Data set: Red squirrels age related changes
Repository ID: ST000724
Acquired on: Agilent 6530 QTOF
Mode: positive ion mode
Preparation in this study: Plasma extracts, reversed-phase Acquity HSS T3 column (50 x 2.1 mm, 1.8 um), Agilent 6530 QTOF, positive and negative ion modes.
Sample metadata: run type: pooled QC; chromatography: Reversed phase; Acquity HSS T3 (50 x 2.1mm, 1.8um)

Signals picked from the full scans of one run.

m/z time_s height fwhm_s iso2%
149.023 1388 3.4e3 3 -
485.375 1389 3.9e3 3 -
475.238 1389 2.9e3 4 -
619.296 1389 2.5e3 30 -
205.986 1389 2.5e3 3 -
416.372 1389 1.4e4 3 -
473.242 1389 5.6e3 3 -
350.237 1389 5.2e3 3 -
71.085 1389 4.4e3 4 -
498.266 1389 3.9e3 3 -
147.066 1389 2.8e3 3 -
225.648 1389 2.7e3 4 -
364.263 1390 1.2e4 3 -
259.192 1390 9.8e3 3 -
402.354 1390 5.4e3 4 -
455.273 1390 4.7e3 2 -
377.322 1390 4.4e3 3 -
409.273 1390 4.2e3 2 -
388.341 1390 3.5e3 3 -
57.071 1390 3.0e3 4 -
356.138 1390 2.8e3 3 -
498.358 1390 2.8e3 4 -
497.365 1390 8.5e3 2 -
269.227 1390 7.7e3 3 -
567.379 1390 7.5e3 2 -
235.169 1390 7.0e3 3 -
181.119 1390 6.0e3 3 -
129.053 1390 4.9e3 3 -
249.185 1390 4.8e3 3 -
403.217 1390 3.1e3 2 -
137.132 1390 3.1e3 3 -
221.153 1390 2.6e3 3 -
401.341 1392 1.2e4 3 -
440.373 1392 9.2e3 3 -
538.417 1392 8.0e3 4 -
485.361 1392 5.3e3 3 -
592.436 1392 2.3e3 4 -
580.433 1392 1.5e4 3 -
369.349 1392 5.1e3 7 -
385.345 1392 4.8e3 2 -
